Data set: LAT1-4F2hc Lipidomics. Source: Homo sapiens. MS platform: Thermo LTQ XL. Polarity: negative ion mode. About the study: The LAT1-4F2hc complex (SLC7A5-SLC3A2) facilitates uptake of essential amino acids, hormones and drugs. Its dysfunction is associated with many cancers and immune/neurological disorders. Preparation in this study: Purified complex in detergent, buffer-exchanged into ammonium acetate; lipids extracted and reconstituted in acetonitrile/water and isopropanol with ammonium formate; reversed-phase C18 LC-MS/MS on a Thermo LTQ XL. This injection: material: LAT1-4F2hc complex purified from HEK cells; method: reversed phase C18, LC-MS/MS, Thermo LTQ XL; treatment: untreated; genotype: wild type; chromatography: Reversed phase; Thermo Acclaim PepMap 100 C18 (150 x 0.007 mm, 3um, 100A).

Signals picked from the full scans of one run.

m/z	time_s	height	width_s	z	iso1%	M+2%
908.783	883	3.1e4	83	-	-	-
634.327	883	2.4e4	58	-	-	-
597.299	890	3.5e4	82	-	-	-
546.276	890	2.6e4	32	-	-	-
1559.874	890	2.4e4	32	-	-	-
509.283	906	5.1e4	50	-	-	-
1290.521	906	3.1e4	75	-	-	-
1301.551	906	2.6e4	58	-	-	-
1064.540	906	2.0e4	34	-	-	-
823.357	915	5.1e4	34	-	-	-
513.305	915	4.8e4	41	-	-	-
813.329	915	3.9e4	41	-	-	-
1275.506	915	3.8e4	42	-	-	-
1167.478	915	2.4e4	42	-	-	-
471.307	924	2.5e4	50	-	-	-
1318.469	924	1.9e4	165	-	-	-
1359.504	924	1.9e4	58	-	-	-
1013.457	932	4.5e4	33	-	-	-
1369.542	932	1.9e4	58	-	-	-
598.704	932	1.8e4	156	-	-	-
626.793	940	2.9e4	40	-	-	-
452.918	940	2.4e4	50	-	-	-
636.822	940	2.3e4	67	-	-	-
1316.470	940	2.1e4	67	-	-	-
686.747	940	2.0e4	40	-	-	-
542.742	940	1.8e4	32	-	-	-
538.749	940	1.7e4	58	-	-	-
676.719	940	1.7e4	112	-	-	-
1347.479	940	1.6e4	40	-	-	-
484.784	940	1.6e4	103	-	-	-
457.328	940	1.6e4	32	-	-	-
443.276	940	1.5e4	49	-	-	-
482.787	948	5.0e4	49	-	-	-
500.848	948	4.9e4	58	-	-	-
492.816	948	4.7e4	58	-	-	-
432.861	948	4.6e4	58	-	-	-
490.819	948	4.5e4	49	-	-	-
422.832	948	4.4e4	49	-	-	-
583.488	948	4.4e4	32	-	-	-
568.834	948	3.9e4	76	-	-	-
472.759	948	3.9e4	58	-	-	-
510.876	948	3.9e4	58	-	-	-
424.829	948	3.8e4	67	-	-	-
540.746	948	3.7e4	49	-	-	-
480.790	948	3.6e4	49	-	-	-
558.805	948	3.6e4	58	-	-	-
550.775	948	3.5e4	67	-	-	-
560.802	948	3.4e4	58	-	-	-
414.800	948	3.4e4	58	-	-	-
434.858	948	3.2e4	49	-	-	-
578.863	948	3.1e4	168	-	-	-
474.755	948	3.1e4	41	-	-	-
548.777	948	3.0e4	49	-	-	-
502.845	948	2.9e4	49	-	-	-
618.761	948	2.7e4	159	-	-	-
487.301	948	2.6e4	49	-	-	-
412.803	948	2.5e4	41	-	-	-
499.301	948	2.5e4	32	-	-	-
481.327	948	2.5e4	32	-	-	-
462.730	948	2.5e4	41	-	-	-
404.772	948	2.5e4	67	-	-	-
616.764	948	2.5e4	40	-	-	-
628.790	948	2.5e4	58	-	-	-
530.717	948	2.3e4	49	-	-	-
608.733	948	2.2e4	138	-	-	-
570.831	948	2.1e4	58	-	-	-
646.849	948	2.0e4	58	-	-	-
704.807	948	2.0e4	40	-	-	-
1425.491	948	1.9e4	49	-	-	-
464.727	948	1.8e4	112	-	-	-
1163.519	948	1.8e4	112	-	-	-
694.780	948	1.7e4	93	-	-	-
470.761	948	1.7e4	49	-	-	-
590.672	948	1.7e4	41	-	-	-
402.775	948	1.6e4	93	-	-	-
684.751	948	1.6e4	32	-	-	-
552.772	948	1.6e4	103	-	-	-
416.797	948	1.6e4	40	-	-	-
638.818	948	1.5e4	103	-	-	-
600.701	948	1.4e4	32	-	-	-
678.715	948	1.4e4	59	-	-	-
406.769	948	1.3e4	41	-	-	-
528.720	948	1.3e4	93	-	-	-
437.323	956	2.8e4	58	-	-	-
464.311	964	4.6e4	34	-	-	-
527.178	973	4.8e4	60	-	-	-
497.092	973	4.5e4	60	-	-	-
1477.772	973	4.3e4	35	1	54	-
509.118	973	4.3e4	60	-	-	-
565.079	973	3.5e4	60	-	-	-
601.438	973	3.2e4	35	-	-	-
653.123	973	2.9e4	60	-	-	-
633.066	973	2.4e4	60	-	-	-
595.165	973	2.4e4	60	-	-	-
577.105	973	2.3e4	52	-	-	-
635.063	973	2.3e4	60	-	-	-
659.396	973	2.2e4	35	-	-	-
721.110	973	2.1e4	60	-	-	-
1163.536	973	2.0e4	87	-	-	-
451.160	973	2.0e4	52	-	-	-
761.007	973	1.8e4	44	-	-	-
1095.710	973	1.8e4	34	-	-	-
663.152	973	1.7e4	44	-	-	-
645.091	973	1.7e4	60	-	-	-
771.036	973	1.6e4	60	-	-	-
518.153	973	1.5e4	44	-	-	-
649.367	973	1.5e4	44	-	-	-
717.354	973	1.5e4	35	-	-	-
591.408	982	2.4e4	35	-	-	-
599.520	982	2.4e4	68	-	-	-
611.521	982	2.4e4	60	-	-	-
693.020	982	2.1e4	60	-	-	-
491.057	982	1.3e4	52	-	-	-
750.979	982	1.1e4	52	-	-	-
511.469	990	2.6e4	35	-	-	-
703.049	990	2.4e4	52	-	-	-
433.328	990	1.5e4	60	-	-	-
713.079	990	1.4e4	44	-	-	-
1129.900	990	1.2e4	133	-	-	-
451.339	990	1.1e4	77	-	-	-
847.054	990	9.0e3	43	-	-	-
752.975	990	7.4e3	53	-	-	-
499.089	999	4.6e4	60	-	-	-
575.108	999	4.6e4	60	-	-	-
441.131	999	3.6e4	60	-	-	-
643.094	999	3.3e4	34	-	-	-
429.105	999	3.3e4	69	-	-	-
489.060	999	3.1e4	60	-	-	-
431.102	999	3.0e4	60	-	-	-
557.047	999	2.5e4	60	-	-	-
567.076	999	2.5e4	60	-	-	-
417.220	999	2.4e4	43	-	-	-
711.082	999	2.4e4	60	-	-	-
547.018	999	2.1e4	61	-	-	-
625.034	999	2.1e4	60	-	-	-
682.992	999	2.1e4	52	-	-	-
407.191	999	2.0e4	43	-	-	-
555.050	999	1.9e4	44	-	-	-
691.023	999	1.7e4	52	-	-	-
543.165	999	1.2e4	43	-	-	-
826.998	999	1.2e4	44	-	-	-
545.022	999	9.6e3	44	-	-	-
444.670	1008	2.9e4	43	-	-	-
442.673	1008	2.1e4	166	-	-	-
502.628	1008	2.0e4	148	-	-	-
500.631	1008	1.9e4	78	-	-	-
446.667	1008	1.8e4	104	-	-	-
560.587	1008	1.7e4	184	-	-	-
416.798	1008	1.6e4	36	-	-	-
828.994	1008	1.5e4	52	-	-	-
558.590	1008	1.4e4	81	-	-	-
475.178	1008	1.4e4	43	-	-	-
818.966	1008	1.4e4	43	-	-	-
562.584	1008	1.3e4	133	-	-	-
1145.722	1008	1.3e4	107	-	-	-
1373.432	1008	1.2e4	71	-	-	-
533.137	1008	1.1e4	34	-	-	-
600.702	1008	1.0e4	54	-	-	-
504.626	1016	1.9e4	122	-	-	-
522.686	1016	1.7e4	36	-	-	-
520.689	1016	1.4e4	108	-	-	-
656.662	1016	1.0e4	54	-	-	-
668.689	1016	1.0e4	36	-	-	-
454.699	1016	9.5e3	116	-	-	-
704.809	1016	9.2e3	36	-	-	-
494.814	1016	8.7e3	36	-	-	-
1198.511	1025	1.8e4	80	-	-	-
1162.584	1025	1.7e4	80	-	-	-
1338.533	1025	1.5e4	107	-	-	-
532.715	1025	1.4e4	108	-	-	-
1109.288	1025	1.2e4	116	-	-	-
588.677	1025	1.2e4	45	-	-	-
501.354	1025	1.0e4	63	-	-	-
459.323	1035	2.0e4	36	-	-	-
1328.500	1035	1.2e4	125	-	-	-
1319.470	1035	1.1e4	71	-	-	-
542.744	1035	1.0e4	108	-	-	-
605.156	1044	2.3e4	99	-	-	-
409.105	1044	1.6e4	151	-	-	-
1164.312	1044	9.6e3	71	-	-	-
467.165	1053	5.0e4	36	-	-	-
404.335	1053	4.5e4	45	-	-	-
537.149	1053	3.9e4	36	-	-	-
613.168	1053	3.8e4	36	-	-	-
527.121	1053	3.3e4	36	-	-	-
469.162	1053	3.1e4	36	-	-	-
457.137	1053	3.0e4	27	-	-	-
661.097	1053	2.4e4	36	-	-	-
605.137	1053	2.3e4	36	-	-	-
1506.806	1053	2.0e4	36	-	-	-
681.155	1053	1.7e4	36	-	-	-
547.178	1053	1.7e4	36	-	-	-
715.462	1053	1.6e4	45	-	-	-
1516.829	1053	1.5e4	54	-	-	-
773.419	1053	1.4e4	36	-	-	-
1531.782	1080	2.9e4	45	-	-	-
944.438	1089	1.8e4	36	1	53	-
767.495	1098	3.6e4	43	-	-	-
717.466	1115	4.3e4	42	-	-	-
788.538	1124	2.6e4	34	-	-	-
